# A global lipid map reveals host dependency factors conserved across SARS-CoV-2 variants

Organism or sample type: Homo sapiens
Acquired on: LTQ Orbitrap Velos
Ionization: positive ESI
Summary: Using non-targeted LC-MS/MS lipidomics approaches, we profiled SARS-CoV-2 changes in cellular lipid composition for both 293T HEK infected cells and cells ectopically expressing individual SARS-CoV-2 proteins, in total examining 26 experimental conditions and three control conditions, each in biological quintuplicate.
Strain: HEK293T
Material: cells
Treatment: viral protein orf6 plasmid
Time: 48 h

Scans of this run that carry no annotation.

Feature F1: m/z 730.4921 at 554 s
**Dominant** 545.150, 583.278, 601.198, 713.375
**Intermediate** 489.165, 527.422, 600.170
**Minor** 379.231, 503.339, 544.171, 639.477, 645.188, 656.074, 657.182

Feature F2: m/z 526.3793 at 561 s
**Dominant** 507.421, 508.430
**Intermediate** 184.062, 185.030, 509.441
**Minor** 283.340, 506.473

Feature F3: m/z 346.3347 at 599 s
**Dominant** 272.343
**Intermediate** 135.116, 290.315
**Minor** 81.086, 97.083, 111.143, 121.148, 328.407

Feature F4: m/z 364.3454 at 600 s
**Dominant** 272.291, 290.295, 346.347
**Intermediate** 254.268, 271.340, 345.380
**Minor** 253.294, 289.325

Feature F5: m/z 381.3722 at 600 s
**Dominant** 95.086, 97.102, 121.102, 151.890, 152.927, 157.895, 299.248, 316.023, 316.728, 347.095

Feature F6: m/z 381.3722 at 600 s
**Dominant** 364.423
**Intermediate** 321.174, 345.769, 363.419

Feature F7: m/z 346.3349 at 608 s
**Dominant** 121.142, 135.055, 252.298, 253.310, 271.321
**Intermediate** 98.113, 111.085, 113.082, 125.117, 151.166, 172.158, 216.928, 298.364, 303.059

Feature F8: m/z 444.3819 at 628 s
**Dominant** 311.377, 356.749, 386.301, 426.427, 427.421
**Intermediate** 177.044, 233.252, 273.900, 362.788, 365.364, 384.456, 408.222, 414.025, 429.242

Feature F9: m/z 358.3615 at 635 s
**Dominant** 339.404, 340.391
**Minor** 341.332

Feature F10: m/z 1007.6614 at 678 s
**Dominant** 949.467
**Intermediate** 485.293, 783.068, 819.688, 834.694, 843.505, 906.709, 921.496, 961.877
**Minor** 729.622, 863.434, 922.309, 947.424, 948.378

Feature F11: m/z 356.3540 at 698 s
**Dominant** 88.048, 106.078, 312.388, 324.812
**Intermediate** 133.106, 200.067, 320.382
**Minor** 90.960, 137.098, 250.924, 264.054, 298.110

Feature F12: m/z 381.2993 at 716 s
**Dominant** 380.352, 381.300
**Intermediate** 381.348
**Minor** 380.440

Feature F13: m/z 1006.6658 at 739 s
**Dominant** 709.410, 764.718, 765.534, 821.375
**Intermediate** 599.485, 653.295, 675.267, 708.424, 731.519, 747.464, 763.297, 803.469, 819.383, 820.435

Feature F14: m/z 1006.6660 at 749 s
**Dominant** 709.308, 765.250, 821.427
**Intermediate** 599.378, 652.571, 653.400, 691.323, 747.391, 763.922, 803.415, 820.240, 924.554, 933.431, 946.628

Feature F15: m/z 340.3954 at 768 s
**Dominant** 322.349
**Intermediate** 102.098, 178.073, 265.268
**Minor** 82.092, 127.162, 136.126, 153.078, 184.171, 209.183, 234.911, 235.834, 267.214, 323.349

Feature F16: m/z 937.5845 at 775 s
**Dominant** 637.509, 659.501
**Intermediate** 629.478, 661.525
**Minor** 259.213, 660.319

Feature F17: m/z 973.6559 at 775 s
**Dominant** 555.366, 617.403, 955.649
**Intermediate** 635.338, 811.502
**Minor** 307.247, 390.272, 591.240, 647.597, 889.390, 915.162, 916.728, 933.898, 953.646

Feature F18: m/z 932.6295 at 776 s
**Dominant** 463.349, 547.433, 847.596, 850.810, 872.750, 873.480, 876.495
**Intermediate** 640.391, 654.415, 789.566, 829.741, 889.685, 894.441, 914.684

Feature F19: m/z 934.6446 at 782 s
**Dominant** 731.400, 749.159
**Intermediate** 527.408, 637.154, 691.909, 692.757, 693.368, 787.626, 805.527, 843.582, 861.186, 899.660
**Minor** 639.467, 876.446

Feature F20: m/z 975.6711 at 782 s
**Dominant** 286.883, 761.739, 802.530, 811.589, 957.773, 958.843
**Intermediate** 503.187, 554.257, 579.483, 599.652, 674.848, 890.434, 915.794, 931.117

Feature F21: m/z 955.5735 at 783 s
**Dominant** 677.329, 695.400, 737.642, 895.576, 899.541, 925.581
**Intermediate** 663.585, 707.512, 758.579, 869.940, 870.606, 873.471, 897.774, 937.460

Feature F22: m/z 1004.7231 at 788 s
**Dominant** 527.511, 619.377, 675.424, 707.595, 731.511, 749.285, 919.989, 944.727, 958.863, 960.641, 984.740
**Intermediate** 637.380, 661.631, 903.974

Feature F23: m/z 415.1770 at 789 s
**Dominant** 107.053, 159.080, 219.105, 249.105, 309.176
**Intermediate** 149.063, 161.025, 189.129, 201.162, 213.100, 231.126, 267.130
**Minor** 171.149, 397.396

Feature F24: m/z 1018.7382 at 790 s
**Dominant** 663.627, 955.491, 958.703
**Intermediate** 296.245, 650.436, 695.390, 710.626, 738.536, 749.638, 757.725, 761.444, 774.276, 933.547, 960.473

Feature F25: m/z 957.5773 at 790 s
**Dominant** 603.524, 845.500, 900.567, 901.647
**Intermediate** 540.443, 622.348, 685.261, 833.523, 837.783, 839.687, 875.417, 896.579, 897.385, 899.621

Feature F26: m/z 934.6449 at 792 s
**Dominant** 749.398
**Intermediate** 527.374, 675.518, 692.814, 693.492, 731.518, 747.807, 748.796, 750.202, 787.649, 805.653, 899.789
**Minor** 583.769, 843.728

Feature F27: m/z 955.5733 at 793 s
**Dominant** 899.651
**Intermediate** 677.387, 843.580, 898.563
**Minor** 661.645, 663.454, 695.640, 897.705, 937.642

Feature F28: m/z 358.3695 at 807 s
**Dominant** 339.678, 340.367
**Intermediate** 248.308, 266.297, 341.375
**Minor** 88.107, 106.062, 227.168, 265.257, 297.733, 322.067

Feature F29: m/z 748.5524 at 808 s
**Dominant** 184.033, 494.347, 504.387, 522.375, 730.535
**Intermediate** 476.312

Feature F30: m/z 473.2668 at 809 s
**Dominant** 391.159, 413.276, 415.354, 417.230, 455.533, 456.325
**Intermediate** 162.992, 171.093, 211.131, 322.340, 357.008, 399.141, 427.015, 442.246

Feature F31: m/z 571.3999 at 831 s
**Dominant** 554.457, 562.874
**Intermediate** 371.332, 390.753, 421.090, 436.794, 486.085, 489.010, 492.472, 503.355, 513.452, 553.433, 561.175, 562.239

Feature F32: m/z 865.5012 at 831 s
**Dominant** 865.501
**Intermediate** 463.223, 509.206
**Minor** 124.938, 176.994, 481.232, 512.020, 527.216, 537.263, 561.264

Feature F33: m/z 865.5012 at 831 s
**Dominant** 463.222, 509.247
**Minor** 527.250, 847.553

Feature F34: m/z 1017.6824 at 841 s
**Dominant** 688.020, 742.574, 832.579, 901.552, 932.395, 943.608, 955.169, 957.464
**Intermediate** 714.250, 761.851, 791.837, 933.231, 934.970, 985.574

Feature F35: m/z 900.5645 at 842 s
**Dominant** 818.834, 840.763, 842.466, 883.704
**Intermediate** 594.356, 616.433, 619.373, 715.847, 754.608, 784.742, 826.531, 844.566, 857.025, 864.521

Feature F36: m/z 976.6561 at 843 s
**Dominant** 623.003, 678.990
**Intermediate** 457.131, 513.312, 569.270, 621.463, 734.764, 735.401
**Minor** 563.237, 677.813, 681.566, 731.428, 790.096

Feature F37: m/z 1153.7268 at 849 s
**Dominant** 979.166, 1071.459, 1110.401, 1111.606
**Intermediate** 751.364, 798.751, 800.472, 895.143, 1014.377, 1016.511, 1038.079, 1068.554, 1095.633, 1135.925

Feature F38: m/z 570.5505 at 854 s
**Dominant** 272.277
**Intermediate** 135.043, 225.255, 553.413
**Minor** 123.119, 137.173, 328.354, 371.328, 510.286, 514.755, 552.461, 570.542

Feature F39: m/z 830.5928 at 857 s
**Dominant** 475.378, 623.597, 645.627, 743.574, 771.627, 812.001, 812.746
**Intermediate** 447.291, 570.699, 689.536, 704.845, 749.618, 757.381, 770.560

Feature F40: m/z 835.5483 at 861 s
**Dominant** 266.005
**Intermediate** 168.027, 570.550
**Minor** 120.967, 592.528

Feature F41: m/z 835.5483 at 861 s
**Dominant** 266.011, 570.627
**Intermediate** 690.590
**Minor** 592.625, 737.718

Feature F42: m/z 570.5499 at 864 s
**Dominant** 225.131, 272.312
**Intermediate** 254.262, 328.350
**Minor** 123.109, 135.117, 149.155, 207.245, 371.345, 496.570, 552.529, 553.504

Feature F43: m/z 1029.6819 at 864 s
**Dominant** 219.236, 666.400, 740.386, 857.960, 865.474, 900.371, 955.358, 961.534, 985.895, 993.241
**Intermediate** 886.952, 940.458, 973.715, 1010.721

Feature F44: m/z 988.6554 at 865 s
**Dominant** 469.243, 635.305, 691.176
**Intermediate** 525.370, 581.354, 633.752, 634.669, 690.041, 746.436, 747.318
**Minor** 563.283, 632.987, 637.504, 693.263

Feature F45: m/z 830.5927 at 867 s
**Dominant** 645.560, 771.629, 772.696, 812.946
**Intermediate** 267.039, 571.721, 743.608, 747.007, 748.396, 749.234, 762.872, 770.570, 773.648, 787.571

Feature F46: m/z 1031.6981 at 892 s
**Dominant** 915.678, 970.608, 971.724
**Intermediate** 703.686, 813.113, 853.545, 880.554, 916.615, 946.382, 947.668, 949.713, 950.509, 965.251, 975.573

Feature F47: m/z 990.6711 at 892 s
**Dominant** 637.158, 693.146
**Intermediate** 471.272, 527.327, 583.385, 635.813, 692.010, 749.200
**Minor** 563.236, 619.364, 675.435, 695.500, 731.498, 748.185

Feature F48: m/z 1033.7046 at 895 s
**Dominant** 390.366, 951.495, 973.638, 974.655, 975.636, 1016.875
**Intermediate** 441.066, 653.581, 854.628, 901.653, 917.364, 947.767, 948.543, 1016.105

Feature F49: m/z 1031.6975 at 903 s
**Dominant** 613.755, 919.519, 949.245, 950.551, 957.571, 971.610, 988.025, 998.898, 1001.168, 1013.972, 1014.755
**Intermediate** 309.190, 848.321, 930.336

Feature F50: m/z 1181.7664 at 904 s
**Dominant** 843.261, 900.613, 903.675, 921.608, 925.963, 1107.703, 1165.077
**Intermediate** 725.569, 767.653, 897.628, 898.540, 1017.573, 1067.767, 1099.290

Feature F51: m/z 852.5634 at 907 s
**Dominant** 184.074
**Intermediate** 286.992
**Minor** 765.442

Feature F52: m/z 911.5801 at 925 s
**Dominant** 369.289, 649.617, 650.635, 651.643, 791.544, 826.494, 893.752
**Intermediate** 282.950, 339.286, 624.405, 647.463, 795.546, 829.333, 881.383

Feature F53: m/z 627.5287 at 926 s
**Dominant** 339.318, 340.336, 341.301
**Minor** 269.185, 270.265

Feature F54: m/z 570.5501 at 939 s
**Dominant** 225.172, 272.302
**Intermediate** 254.243, 328.324, 496.471
**Minor** 121.155, 123.134, 135.046, 149.048, 158.194, 172.222, 207.159

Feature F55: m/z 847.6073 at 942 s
**Dominant** 509.298
**Intermediate** 283.038, 459.294, 483.376, 506.319, 564.368, 604.670, 643.277, 662.716, 720.419, 735.703, 765.479, 788.986, 789.650

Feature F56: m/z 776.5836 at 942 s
**Dominant** 504.359, 522.316
**Intermediate** 183.984
**Minor** 717.419, 758.708

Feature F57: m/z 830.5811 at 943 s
**Dominant** 743.531
**Intermediate** 570.728, 771.013, 812.591
**Minor** 184.003, 266.101, 623.943, 645.510, 744.532, 745.632, 748.847, 749.643, 756.580, 771.713

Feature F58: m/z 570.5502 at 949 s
**Dominant** 225.161, 272.318
**Intermediate** 135.125, 254.278, 328.333, 496.598
**Minor** 121.065, 123.060, 148.994, 151.151, 207.235

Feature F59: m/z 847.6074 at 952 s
**Dominant** 749.792, 788.728, 789.637, 829.728
**Intermediate** 222.100, 284.206, 459.136, 491.226, 509.291, 564.537, 570.587, 626.657, 662.834, 755.530

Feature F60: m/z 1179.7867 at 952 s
**Dominant** 551.504, 732.108, 868.286, 906.742, 914.616, 1161.249, 1162.034
**Intermediate** 767.579, 793.507, 874.608, 899.849, 951.221, 1063.229, 1103.993

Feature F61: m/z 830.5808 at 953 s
**Dominant** 743.615
**Intermediate** 570.683, 744.707, 770.734, 772.703, 812.494
**Minor** 184.124, 265.959, 645.518, 732.614, 748.592, 749.349, 773.786, 813.323

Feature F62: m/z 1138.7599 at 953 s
**Dominant** 563.230, 619.293, 675.356, 731.418
**Intermediate** 219.175, 415.176, 471.240, 787.481, 843.543
**Minor** 286.991, 527.303, 711.285, 729.293, 874.551

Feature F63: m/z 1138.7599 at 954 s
**Dominant** 675.419, 729.281, 731.461, 785.227, 840.961
**Intermediate** 563.277, 619.337, 728.201, 784.201, 787.492, 843.667, 897.258
**Minor** 783.363, 786.045

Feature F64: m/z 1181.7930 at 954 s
**Dominant** 874.767
**Intermediate** 819.732, 820.790, 832.567, 869.830, 896.616, 903.918, 917.735, 933.784, 949.378, 951.029, 962.438, 977.620, 1141.381

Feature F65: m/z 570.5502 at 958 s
**Dominant** 225.187, 272.306
**Intermediate** 254.282, 328.346
**Minor** 121.122, 123.119, 135.059, 149.148, 151.150, 271.329, 553.496

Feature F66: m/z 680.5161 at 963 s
**Dominant** 184.074
**Intermediate** 185.078, 186.079

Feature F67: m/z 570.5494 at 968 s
**Dominant** 225.142, 272.282
**Intermediate** 135.025, 254.243, 328.324, 496.471
**Minor** 121.068, 123.089, 137.074, 149.195, 153.135, 158.204, 172.199, 207.203

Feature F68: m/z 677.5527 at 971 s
**Dominant** 184.074
**Intermediate** 185.078, 186.079

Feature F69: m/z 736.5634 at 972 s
**Dominant** 184.025, 595.609, 718.626
**Intermediate** 678.670, 719.690
**Minor** 551.629, 660.537, 677.729

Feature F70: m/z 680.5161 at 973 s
**Dominant** 184.074
**Intermediate** 185.078, 186.079

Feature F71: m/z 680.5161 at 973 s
**Dominant** 184.013
**Intermediate** 185.035, 186.040
**Minor** 662.538

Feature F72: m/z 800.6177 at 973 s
**Dominant** 146.983, 617.456
**Intermediate** 184.074, 595.476, 712.490, 713.495, 741.449
**Minor** 413.209, 460.258, 461.258, 470.269

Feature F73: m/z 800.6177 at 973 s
**Dominant** 741.555
**Intermediate** 617.543, 712.623, 713.609, 740.776
**Minor** 460.394, 461.340, 570.635

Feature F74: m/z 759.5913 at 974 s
**Dominant** 433.224, 504.092, 570.884, 576.438, 592.955, 618.472, 697.730, 700.536, 716.486, 729.269, 741.474
**Intermediate** 341.210, 443.163, 701.730

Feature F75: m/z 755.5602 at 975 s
**Dominant** 184.074, 570.550
**Intermediate** 185.078

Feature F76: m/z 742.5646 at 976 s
**Dominant** 184.028
**Intermediate** 618.592, 683.473
**Minor** 570.640, 581.491, 686.935, 724.525

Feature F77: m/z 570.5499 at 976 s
**Dominant** 225.152, 272.265
**Intermediate** 254.275, 328.338, 496.454
**Minor** 121.043, 135.050, 149.077, 158.206, 207.194, 271.309

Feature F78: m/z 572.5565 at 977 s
**Dominant** 225.229, 272.326, 273.308
**Intermediate** 135.137, 226.230, 227.201, 254.304, 255.271, 274.306, 497.580
**Minor** 148.998, 172.167, 328.342, 498.580

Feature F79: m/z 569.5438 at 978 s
**Dominant** 225.179, 271.294
**Intermediate** 253.261, 327.349, 495.598
**Minor** 121.079, 123.152, 135.001, 149.104, 163.126, 207.247

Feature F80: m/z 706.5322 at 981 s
**Dominant** 184.074
**Intermediate** 185.078, 186.079

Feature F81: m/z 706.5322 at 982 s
**Dominant** 184.057
**Intermediate** 185.050, 186.078

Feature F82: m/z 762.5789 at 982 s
**Dominant** 184.074
**Minor** 93.864, 118.928, 129.938, 155.157, 181.061, 216.098, 230.734, 253.232, 291.312, 360.077, 414.402, 637.956, 721.906

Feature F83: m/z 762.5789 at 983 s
**Dominant** 621.641
**Intermediate** 184.037, 450.415, 550.503, 563.607, 577.553, 703.302, 704.605, 719.314
**Minor** 476.436, 575.808, 701.693, 727.722, 744.723

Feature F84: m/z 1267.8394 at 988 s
**Dominant** 1191.937, 1210.791, 1212.044
**Intermediate** 543.961, 675.386, 907.469, 956.001, 1005.521, 1096.061, 1134.173, 1135.788, 1164.120, 1209.974, 1237.766

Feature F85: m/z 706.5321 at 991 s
**Dominant** 184.074
**Intermediate** 185.078, 186.079

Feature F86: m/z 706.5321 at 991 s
**Dominant** 184.010
**Intermediate** 185.031, 186.036

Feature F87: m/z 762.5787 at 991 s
**Dominant** 184.074
**Intermediate** 621.489
**Minor** 95.086, 337.275

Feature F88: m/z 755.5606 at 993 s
**Dominant** 184.074
**Intermediate** 185.078, 570.549

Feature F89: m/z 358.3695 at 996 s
**Dominant** 88.052, 298.102, 341.287
**Intermediate** 116.155, 128.135, 145.154, 197.062, 205.214, 243.938, 253.171, 271.336, 285.313, 310.283, 312.077

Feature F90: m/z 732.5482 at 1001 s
**Dominant** 184.028
**Intermediate** 185.060, 186.054

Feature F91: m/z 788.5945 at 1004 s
**Dominant** 603.613, 647.689, 728.576, 729.651, 730.707
**Intermediate** 184.087, 577.576, 589.669, 601.753, 602.643, 770.727, 771.658
**Minor** 745.502, 769.752
